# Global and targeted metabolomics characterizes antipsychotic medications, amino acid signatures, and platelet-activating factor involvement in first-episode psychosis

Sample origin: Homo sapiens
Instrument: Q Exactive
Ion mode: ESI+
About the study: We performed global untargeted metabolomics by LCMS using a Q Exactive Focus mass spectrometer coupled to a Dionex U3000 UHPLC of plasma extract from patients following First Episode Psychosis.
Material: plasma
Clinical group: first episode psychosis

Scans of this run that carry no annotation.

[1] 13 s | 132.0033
> 55.9347 83
> 56.9650 6
> 62.9292 8
> 62.9432 5
> 62.9867 5
> 63.0333 5
> 71.9294 14
> 72.9371 100
> 88.0217 5
> 90.9035 5
> 90.9476 71
> 97.0076 60
> 99.0032 13
> 99.8951 5
> 108.9585 23
> 113.9640 8
> 122.0194 47
> 125.9611 11

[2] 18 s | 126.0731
> 56.9651 100
> 67.9350 2
> 71.9519 10
> 84.9596 65
> 93.0366 7
> 102.9702 23
> 120.9808 14

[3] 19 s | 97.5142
> 55.9347 100
> 56.9424 10
> 56.9651 84
> 59.9102 4
> 72.9372 73
> 90.9477 31

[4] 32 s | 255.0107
> 50.0154 3
> 51.0233 6
> 53.0389 1
> 55.9347 5
> 56.9651 100
> 57.0702 3
> 69.0699 1
> 71.9519 1
> 73.9913 5
> 74.9753 5
> 92.0019 3
> 92.9860 1
> 95.0491 4
> 141.0001 1
> 158.0269 3
> 166.0170 1
> 169.0169 1
> 184.0285 1
> 187.0269 3
> 213.9848 3
> 214.0896 2
> 231.9718 1
> 231.9950 42
> 232.9284 1
> 232.9982 1
> 250.0055 41
> 251.0089 2
> 255.0119 5

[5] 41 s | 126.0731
> 56.9651 100
> 67.9349 1
> 71.9519 11
> 84.9596 60
> 93.0366 6
> 102.9702 24
> 120.9807 12

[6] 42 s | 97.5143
> 53.9396 3
> 55.9347 99
> 56.9424 7
> 56.9651 100
> 70.9690 4
> 72.9371 56
> 87.0039 5
> 90.9477 33
> 91.9224 6

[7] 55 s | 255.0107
> 51.0233 6
> 55.9345 3
> 56.9651 100
> 73.9911 4
> 86.0464 3
> 95.0490 4
> 130.0402 3
> 144.9999 4
> 158.0270 4
> 231.9950 42
> 249.0686 3
> 250.0055 41
> 255.0091 4

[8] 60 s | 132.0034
> 55.9347 93
> 57.0399 5
> 71.9294 37
> 72.9371 100
> 86.0966 8
> 88.0214 8
> 90.9033 8
> 90.9478 70
> 97.0078 82
> 99.0033 33
> 107.9501 12
> 113.9632 7
> 122.0189 55

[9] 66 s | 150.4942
> 56.9651 100
> 58.9980 2
> 60.9579 2
> 64.9551 1
> 68.9826 2
> 73.9214 1
> 81.9104 1
> 82.0139 2
> 86.9926 17
> 100.0243 35
> 105.0032 50
> 107.1427 1
> 110.0090 2
> 118.0349 12
> 123.0138 9
> 128.0192 70
> 146.0299 14

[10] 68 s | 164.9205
> 50.0155 4
> 51.0233 3
> 53.0029 2
> 56.0498 4
> 56.9651 100
> 57.0702 18
> 62.9819 58
> 164.9196 18

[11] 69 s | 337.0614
> 52.0607 1
> 62.9819 8
> 68.8832 1
> 76.9867 1
> 79.0817 1
> 80.9478 10
> 82.9450 3
> 103.9844 2
> 106.9667 2
> 117.9695 2
> 120.0030 2
> 132.0031 17
> 134.0184 2
> 138.0524 2
> 146.0184 3
> 164.0289 2
> 175.0448 7
> 178.0084 2
> 203.0762 3
> 204.0241 9
> 211.8401 2
> 279.0570 2
> 337.0616 100

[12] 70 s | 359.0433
> 62.9820 18
> 80.9480 2
> 96.9219 19
> 112.8955 2
> 114.8931 3
> 132.0031 9
> 146.0182 2
> 160.0355 2
> 199.9904 12
> 204.0242 6
> 232.8967 6
> 255.0330 3
> 257.0479 2
> 269.0485 22
> 287.0568 2
> 301.0393 3
> 334.6909 2
> 359.0435 100

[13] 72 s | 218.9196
> 59.8923 1
> 80.9479 7
> 82.9448 100
> 90.9765 25
> 118.0791 1
> 159.0501 2
> 177.0611 2

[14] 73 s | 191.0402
> 62.9820 10
> 122.9247 6
> 173.0292 12
> 191.0401 100

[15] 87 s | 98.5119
> 55.9347 22
> 56.9651 100
> 60.0448 3
> 72.9372 18
> 90.9473 4

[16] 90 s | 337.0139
> 60.0484 6
> 63.9426 70
> 80.9451 38
> 116.9662 100
> 132.0031 7
> 197.0774 11
> 215.0869 15
> 267.0447 8
> 278.0885 7
> 311.0351 38

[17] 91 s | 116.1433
> 53.0025 6
> 55.0182 3
> 55.0546 2
> 56.9651 10
> 57.0703 1
> 57.9351 3
> 70.0652 100
> 71.0623 1
> 71.0686 6
> 79.1134 1
> 80.0577 1
> 92.9479 2
> 93.0369 2
> 97.0074 2
> 116.1436 13

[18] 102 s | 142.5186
> 50.0155 3
> 51.0189 2
> 51.0233 10
> 51.9037 2
> 52.0266 3
> 53.0389 4
> 54.0424 2
> 55.0183 2
> 55.0546 5
> 55.9347 96
> 56.9425 36
> 56.9651 32
> 66.0577 2
> 72.9371 100
> 84.0447 2
> 90.9476 38
> 91.9235 3
> 95.0492 8
> 96.0524 5
> 97.0076 18
> 108.9584 10
> 113.9635 36
> 119.9605 2
> 120.0236 17
> 131.9740 25

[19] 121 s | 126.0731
> 56.9651 100
> 67.9351 1
> 71.9519 12
> 75.0261 1
> 79.0209 1
> 84.9596 65
> 93.0366 13
> 102.9702 24
> 120.9807 15

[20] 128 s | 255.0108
> 51.0232 6
> 56.9650 100
> 73.9914 6
> 83.0581 4
> 89.9200 4
> 138.1525 5
> 171.0249 4
> 171.8164 4
> 230.9926 5
> 231.9953 39
> 249.9809 4
> 250.0052 33

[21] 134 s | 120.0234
> 53.0383 5
> 56.9650 30
> 97.0076 100
> 120.0236 37

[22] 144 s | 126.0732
> 56.9651 100
> 71.9519 10
> 75.0262 3
> 84.9596 61
> 93.0366 13
> 102.9702 25
> 120.9807 16

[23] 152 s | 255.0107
> 50.0155 3
> 51.0233 9
> 53.0389 4
> 55.9346 5
> 56.9651 100
> 57.0702 3
> 57.9351 1
> 69.0699 3
> 70.0652 1
> 73.9912 7
> 74.9753 7
> 92.0019 3
> 92.9859 3
> 95.0489 6
> 141.0002 3
> 158.0264 4
> 166.0177 1
> 184.0279 2
> 187.0278 1
> 195.9737 1
> 213.9846 3
> 214.0893 3
> 231.9949 37
> 232.9984 3
> 250.0056 42
> 251.0083 3
> 255.0107 5

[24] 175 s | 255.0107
> 56.9651 100
> 72.9372 4
> 73.9914 3
> 101.9322 4
> 195.1195 3
> 231.9955 30
> 250.0056 35

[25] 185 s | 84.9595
> 53.0026 5
> 56.9650 100
> 64.9243 3
> 64.9932 3
> 71.9519 16
> 84.9596 16

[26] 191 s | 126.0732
> 56.9651 100
> 71.9520 11
> 75.0262 3
> 79.0211 2
> 84.9596 75
> 93.0366 16
> 102.9702 28
> 120.9807 13
> 126.0731 1

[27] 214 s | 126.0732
> 56.9651 100
> 71.9519 11
> 75.0262 1
> 79.0211 1
> 84.9596 68
> 93.0366 18
> 102.9702 22
> 120.9807 16
> 126.0736 1

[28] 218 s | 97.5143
> 55.9347 51
> 56.9651 100
> 72.9371 48
> 74.9329 3
> 90.9477 20

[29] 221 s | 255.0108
> 50.0155 4
> 51.0233 10
> 53.0026 1
> 53.0389 5
> 55.0546 1
> 55.9346 4
> 56.9650 100
> 57.0701 4
> 73.9913 6
> 74.9753 6
> 92.0017 5
> 92.9859 3
> 95.0490 8
> 141.0001 4
> 158.0272 5
> 166.0171 2
> 187.0279 3
> 213.9845 4
> 214.0895 5
> 231.9720 1
> 231.9950 41
> 232.9271 1
> 250.0055 42
> 251.0081 2
> 255.0106 4

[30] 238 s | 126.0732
> 56.9650 100
> 71.9519 12
> 75.0261 3
> 79.0210 1
> 84.9596 74
> 93.0366 22
> 102.9702 22
> 120.9806 11

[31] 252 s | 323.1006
> 56.9650 100
> 103.0480 6
> 107.9603 6
> 158.0737 6
> 163.0276 9
> 174.0505 6
> 207.0533 11
> 277.0952 34
> 278.1012 8

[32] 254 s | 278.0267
> 52.9764 5
> 56.9650 100
> 84.0124 6
> 194.7656 7
> 231.9952 27
> 250.0051 31

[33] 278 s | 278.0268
> 56.9650 100
> 209.9046 6
> 224.1306 5
> 231.9952 27
> 236.0694 7
> 250.0056 32

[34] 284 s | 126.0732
> 53.0391 1
> 56.9651 100
> 71.9519 12
> 75.0261 4
> 79.0210 4
> 84.9596 71
> 93.0366 30
> 95.0159 1
> 102.9702 21
> 120.9806 12
> 126.0731 1

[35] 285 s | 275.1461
> 56.9650 12
> 61.0401 6
> 177.1924 6
> 180.7810 7
> 275.1468 100

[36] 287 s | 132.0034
> 50.0158 5
> 55.9347 53
> 56.9651 29
> 57.9352 6
> 62.9293 8
> 71.9293 9
> 72.9371 57
> 86.0964 33
> 88.0216 7
> 90.9034 9
> 90.9478 37
> 94.9498 5
> 97.0076 100
> 99.0032 13
> 100.8562 6
> 108.9584 14
> 113.9637 11
> 122.0190 42
> 125.9610 5

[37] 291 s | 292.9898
> 55.9347 5
> 56.9650 100
> 86.0941 3
> 160.0605 7
> 178.0177 16
> 196.0283 20
> 198.0432 16
> 224.0231 17
> 242.0321 4
> 287.9838 26

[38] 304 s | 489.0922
> 50.0736 3
> 62.9819 13
> 64.9188 3
> 118.9714 3
> 260.0302 3
> 276.7337 3
> 421.1054 100
> 422.1098 15
> 489.0906 14

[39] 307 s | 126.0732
> 56.9651 100
> 58.9949 1
> 71.9519 11
> 75.0260 5
> 79.0210 4
> 84.9596 75
> 93.0366 34
> 102.9702 22
> 120.9808 11
> 126.0734 3

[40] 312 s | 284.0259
> 51.0234 7
> 56.9651 100
> 64.9049 3
> 91.9252 4
> 95.0493 4
> 96.8705 3
> 135.0759 3
> 158.9966 3
> 213.0453 3
> 232.1630 4
> 261.0101 18
> 279.0204 85
> 279.0489 5
> 280.0254 5

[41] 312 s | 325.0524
> 56.9651 100
> 73.9610 5
> 79.0976 5
> 228.1036 6
> 234.2835 7
> 261.0108 14
> 279.0207 69
> 284.0261 10
> 302.0023 5
> 302.0371 32

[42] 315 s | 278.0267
> 56.9650 100
> 73.9913 5
> 174.0448 4
> 231.9958 39
> 236.0718 10
> 250.0056 42
> 255.0104 8
> 272.1199 5

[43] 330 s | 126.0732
> 56.9651 100
> 62.9899 1
> 71.9519 8
> 75.0261 5
> 79.0208 3
> 84.9597 76
> 93.0366 38
> 94.0358 1
> 102.9702 21
> 120.9807 10
> 126.0731 2

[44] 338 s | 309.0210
> 56.9651 97
> 71.9518 1
> 107.0487 1
> 165.9941 5
> 181.0170 21
> 183.0330 9
> 184.0041 29
> 199.0277 100
> 200.0311 6
> 201.0436 15
> 202.0148 6
> 217.0383 23
> 244.9783 5
> 262.9896 54
> 263.9915 1
> 267.9948 4
> 281.0001 58
> 282.0036 4
> 286.0058 16
> 287.0080 1
> 299.0116 4
> 304.0161 14

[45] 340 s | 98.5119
> 51.9563 5
> 55.9347 40
> 56.9651 100
> 72.9371 10
> 76.0257 6
> 80.9984 6

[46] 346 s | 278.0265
> 51.0234 4
> 56.9650 100
> 73.9913 3
> 78.9104 3
> 149.0233 4
> 177.0069 4
> 213.9824 4
> 231.9947 49
> 236.0715 8
> 250.0056 48
> 255.0113 6
> 273.0226 4

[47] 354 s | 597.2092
> 61.9741 6
> 62.9819 24
> 70.0656 2
> 77.9688 7
> 91.9207 3
> 103.9842 14
> 106.0892 2
> 107.0074 2
> 118.9716 24
> 120.0526 2
> 122.8793 2
> 147.0028 3
> 162.9979 4
> 191.0289 3
> 207.0246 6
> 235.0542 2
> 277.0812 2
> 450.8508 2
> 527.5838 2
> 597.2096 100

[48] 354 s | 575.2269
> 61.9740 3
> 62.9819 6
> 63.9138 3
> 91.9248 3
> 103.0389 15
> 147.0658 3
> 180.2072 3
> 360.2618 3
> 504.9439 4
> 575.2286 100

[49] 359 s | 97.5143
> 55.9347 21
> 56.9651 100
> 72.9370 13
> 90.9476 10

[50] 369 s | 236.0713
> 55.9347 6
> 56.9651 100
> 73.9914 8
> 75.0083 6
> 75.9491 5
> 190.9129 6
> 231.9943 30
> 236.0715 15

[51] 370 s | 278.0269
> 56.9651 100
> 73.9912 4
> 91.9243 5
> 159.9168 3
> 231.9948 38
> 236.0711 15
> 237.0737 4
> 250.0057 50
> 255.0121 4
